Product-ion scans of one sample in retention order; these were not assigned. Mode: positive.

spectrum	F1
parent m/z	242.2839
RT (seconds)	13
#MZ height
218.984 100
190.989 65
162.994 60
220.982 29
219.984 21
192.987 21
164.993 20
144.983 19
200.973 17
172.978 15
163.993 13
191.990 13
154.968 13
126.973 9
153.008 9
182.963 8
134.998 8
202.969 6

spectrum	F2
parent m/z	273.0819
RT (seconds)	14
#MZ height
161.030 100
173.030 80
143.019 69
155.019 43
185.029 25
203.040 24
162.030 19
119.019 18
144.021 17
174.031 16
163.028 16
131.018 13
145.018 12
175.030 11
85.029 11
97.029 10
221.052 8
149.029 7

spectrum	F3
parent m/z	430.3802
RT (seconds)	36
#MZ height
165.091 100
430.380 18
164.083 16
166.095 12
205.123 9
163.113 7
137.093 6
149.096 6
219.137 5
177.090 5
191.106 4
163.040 4
136.088 3
175.111 3

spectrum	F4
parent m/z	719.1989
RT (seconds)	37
#MZ height
365.105 100
366.110 17
163.040 14
203.054 9
185.042 4
367.111 3
377.083 2
281.077 2

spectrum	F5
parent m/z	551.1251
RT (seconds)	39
#MZ height
163.040 100
181.071 23
429.070 10
164.042 10
195.088 10
145.029 7
411.061 7
135.045 6
393.045 5
273.029 3
355.104 3
431.073 3
377.100 3

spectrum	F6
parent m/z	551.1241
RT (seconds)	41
#MZ height
163.039 100
181.071 22
429.075 12
164.043 11
195.086 10
145.027 5
411.058 5
355.097 4
117.035 4
447.085 3
377.085 3
430.068 2

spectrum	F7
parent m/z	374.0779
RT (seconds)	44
#MZ height
163.040 100
135.044 19
181.071 17
145.029 11
215.053 11
117.034 6
255.018 5
359.074 5
165.052 4
197.045 4

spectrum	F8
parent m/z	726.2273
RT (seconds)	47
#MZ height
163.039 100
377.085 52
355.103 14
164.043 10
215.052 5
378.089 3
359.071 3
185.023 3
356.105 2

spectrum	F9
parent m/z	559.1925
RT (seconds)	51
#MZ height
188.070 100
205.096 27
163.040 27
189.074 11
377.087 9
146.060 8
206.096 5
164.041 5
215.053 3
409.029 3
378.084 2
190.081 2

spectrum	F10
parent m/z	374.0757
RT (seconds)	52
#MZ height
163.040 100
135.045 19
145.027 11
215.052 11
255.019 10
273.031 7
164.038 6
117.038 5
291.041 4
185.019 4
137.061 4
359.075 4
237.003 4
89.039 4
267.038 4
143.001 3
197.040 3
231.018 3

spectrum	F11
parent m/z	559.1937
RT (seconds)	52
#MZ height
188.070 100
205.098 31
163.039 30
189.074 18
146.060 12
377.087 10
159.092 5
206.105 3
363.013 3
409.015 3
378.095 3
144.082 3
203.050 2
164.042 2

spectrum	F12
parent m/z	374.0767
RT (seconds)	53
#MZ height
163.039 100
145.028 15
135.043 14
215.052 14
164.045 10
255.018 7
117.032 6
359.076 5
237.008 4
249.030 3
146.032 3
203.016 3
273.033 3
185.014 3
161.012 3
143.005 3

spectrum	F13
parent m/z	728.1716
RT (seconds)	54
#MZ height
377.085 100
163.039 100
378.089 14
355.102 12
215.052 12
164.042 10
185.021 5
359.074 4
197.042 3
135.045 2

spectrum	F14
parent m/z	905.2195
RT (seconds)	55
#MZ height
163.039 100
747.145 41
164.042 19
748.145 17
765.140 8
551.634 7
551.124 6
749.154 6
411.057 4
766.156 4
205.102 3
139.039 3
553.120 3
751.132 2
567.096 2

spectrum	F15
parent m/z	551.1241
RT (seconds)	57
#MZ height
163.039 100
429.070 21
195.089 13
135.045 9
411.060 9
145.028 6
164.043 6
255.015 6
273.032 5
333.026 5
393.049 5
237.007 4
430.075 4
189.076 4
117.034 3
188.071 3
412.062 3
218.999 3

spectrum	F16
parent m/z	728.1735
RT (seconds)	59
#MZ height
377.085 100
163.039 93
355.103 12
215.052 11
378.087 11
164.043 11
185.021 6
359.072 4
197.041 2

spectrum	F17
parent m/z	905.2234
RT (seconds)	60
#MZ height
163.039 100
747.145 40
748.152 16
551.120 11
164.042 10
289.070 7
765.155 6
749.162 6
163.003 3
766.150 3
551.627 3
429.068 2

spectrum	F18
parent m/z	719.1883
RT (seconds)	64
#MZ height
365.101 100
377.085 18
366.099 16
163.039 13
203.055 8
378.090 5
367.109 4
185.041 4
164.043 3
185.021 3

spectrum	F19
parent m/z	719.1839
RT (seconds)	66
#MZ height
365.099 100
377.083 20
163.039 18
366.097 15
203.052 9
185.042 7
367.101 5
378.095 2
281.071 2

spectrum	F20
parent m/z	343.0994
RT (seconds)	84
#MZ height
163.039 100
135.045 15
145.029 12
164.044 8
279.065 7
179.037 4
307.083 3
251.069 3
117.031 3
297.078 2
307.052 2
163.079 2

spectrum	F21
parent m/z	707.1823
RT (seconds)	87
#MZ height
365.090 100
163.038 96
295.060 55
297.079 22
325.070 17
366.104 15
447.116 13
273.059 11
269.082 10
157.048 9
139.038 9
367.100 9
203.053 8
279.065 8
296.063 8
164.043 7
313.070 7
129.056 6

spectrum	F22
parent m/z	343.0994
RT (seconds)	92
#MZ height
163.039 100
135.045 15
145.029 11
164.043 7
151.041 5
117.034 4
279.066 4
179.036 2

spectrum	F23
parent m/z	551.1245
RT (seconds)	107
#MZ height
163.039 100
358.104 67
195.088 18
429.070 17
411.060 12
145.030 10
273.027 8
359.107 8
164.044 7
405.070 6
135.045 5
332.120 4
393.049 4
377.086 4
374.082 4
430.078 4
196.071 3
387.061 3

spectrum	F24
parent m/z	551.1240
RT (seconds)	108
#MZ height
163.039 100
195.088 59
358.104 52
429.070 9
359.104 8
164.043 8
411.061 7
196.089 7
135.046 7
332.124 5
273.025 5
145.028 4
393.049 4
138.065 3
341.048 3
186.088 3
374.068 3
262.076 3

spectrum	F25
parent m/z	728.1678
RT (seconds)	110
#MZ height
377.085 100
163.039 39
378.088 14
355.102 9
164.043 4
215.052 2
359.073 2
379.094 2

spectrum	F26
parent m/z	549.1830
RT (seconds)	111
#MZ height
195.087 100
163.039 29
196.090 11
358.104 5
164.043 3
138.066 3

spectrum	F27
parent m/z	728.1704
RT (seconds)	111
#MZ height
377.085 100
163.039 33
378.089 12
355.101 7
164.043 4
195.088 3
359.074 2

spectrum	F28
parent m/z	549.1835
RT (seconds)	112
#MZ height
195.088 100
163.039 31
196.090 11
164.043 3
138.067 3
358.103 2

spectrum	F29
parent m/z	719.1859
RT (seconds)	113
#MZ height
365.103 100
377.085 69
163.038 33
378.087 22
366.099 19
185.040 10
203.055 9
195.087 6
359.076 5
365.014 4
145.047 3

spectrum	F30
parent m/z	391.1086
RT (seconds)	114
#MZ height
195.088 100
138.067 13
196.091 10
389.180 6
163.039 6
273.029 2

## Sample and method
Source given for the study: food metagenome
Instrument: maXis
Material: Yerba Mate Traditional
Method: dilution 1x
Dataset: GFOP - subsets - Qemistree
Tags: food, global foodomics
MassIVE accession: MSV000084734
